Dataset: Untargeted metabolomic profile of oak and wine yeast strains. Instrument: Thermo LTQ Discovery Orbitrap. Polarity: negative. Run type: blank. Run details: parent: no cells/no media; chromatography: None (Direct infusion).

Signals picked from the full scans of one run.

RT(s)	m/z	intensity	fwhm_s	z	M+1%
3	72.938	6.4e4	8	-	-
3	164.072	1.0e5	4	-	-
3	326.561	6.5e4	3	-	-
3	236.913	2.9e4	5	-	-
4	656.169	3.3e5	4	-	-
4	72.920	6.8e4	5	-	-
4	656.434	3.4e5	6	-	-
4	655.769	1.2e5	4	-	-
4	206.912	2.3e4	4	-	-
5	655.973	1.6e5	4	-	-
5	164.167	4.5e4	3	-	-
5	292.893	2.5e4	3	-	-
5	656.657	2.2e5	4	-	-
5	655.859	1.2e5	7	-	-
5	164.176	5.2e4	4	-	-
5	164.120	5.1e4	5	-	-
6	326.526	2.0e5	6	-	-
6	72.913	8.1e4	19	-	-
6	656.537	2.0e5	4	-	-
6	656.715	1.1e5	7	-	-
6	164.031	8.2e4	5	-	-
6	164.044	7.2e4	3	-	-
6	326.570	4.3e4	3	-	-
6	77.970	3.5e4	2	-	-
6	655.539	3.4e4	2	-	-
6	139.008	2.7e4	4	-	-
7	72.921	8.9e4	4	-	-
7	298.914	3.7e4	3	-	-
8	656.127	3.6e5	4	-	-
8	163.983	1.1e5	4	-	-
8	164.013	9.5e4	14	-	-
8	72.882	8.5e4	5	-	-
8	195.864	5.8e4	9	-	-
8	365.176	3.0e4	4	-	-
8	656.253	5.3e5	6	-	-
8	164.082	7.5e4	5	-	-
8	655.676	6.6e4	3	-	-
8	165.042	5.7e4	8	-	-
8	655.585	5.7e4	3	-	-
8	257.241	4.5e4	4	-	-
9	655.927	2.3e5	4	-	-
9	655.965	2.2e5	4	2	122
9	655.794	9.8e4	4	-	-
9	299.260	8.9e4	5	-	-
9	224.029	5.4e4	3	-	-
9	679.333	5.4e4	4	-	-
9	257.151	4.5e4	5	-	-
9	171.103	3.9e4	6	-	-
9	72.864	3.3e4	12	-	-
9	656.570	3.4e5	2	-	-
9	677.499	3.0e5	8	1	41
9	297.244	9.1e4	5	-	-
9	269.213	7.4e4	5	-	-
9	199.171	6.8e4	8	-	-
9	311.169	6.5e4	10	-	-
9	164.129	6.4e4	4	-	-
9	164.152	6.4e4	3	-	-
9	264.161	4.7e4	5	-	-
9	339.201	4.6e4	10	-	-
9	77.970	3.8e4	2	-	-
9	452.333	3.5e4	6	-	-
10	227.202	5.1e6	7	1	14
10	255.234	3.6e6	8	1	16
10	283.265	3.4e6	9	1	17
10	656.202	4.5e5	3	-	-
10	656.345	3.7e5	2	-	-
10	223.029	3.4e5	7	-	-
10	297.048	8.3e4	6	-	-
10	164.086	6.6e4	2	-	-
10	326.517	5.8e4	10	-	-
10	241.218	5.7e4	10	-	-
10	655.731	5.7e4	4	-	-
10	164.076	5.2e4	4	-	-
10	407.224	4.1e4	6	-	-
10	110.976	3.5e4	2	-	-
10	656.422	4.1e5	5	-	-
10	656.042	2.8e5	5	-	-
10	325.185	8.1e4	9	-	-
10	301.145	5.9e4	9	-	-
10	343.171	5.8e4	6	-	-
10	149.010	5.7e4	5	-	-
11	108.997	3.1e5	6	-	-
11	388.157	1.3e5	7	-	-
11	451.330	1.2e5	9	-	-
11	265.149	8.0e4	8	-	-
11	205.161	6.6e4	5	-	-
11	83.050	2.6e4	4	-	-
11	72.988	1.8e4	3	-	-
11	656.550	4.3e5	3	-	-
11	656.619	1.5e5	2	-	-
11	164.100	7.9e4	4	-	-
11	656.839	7.7e4	4	-	-
11	164.117	7.1e4	2	-	-
12	656.189	5.2e5	4	-	-
12	164.044	1.1e5	3	-	-
12	326.502	4.9e4	5	-	-
12	113.059	3.8e4	5	-	-
12	176.977	3.6e4	3	-	-
12	656.520	2.5e5	11	-	-
12	656.758	9.2e4	5	-	-
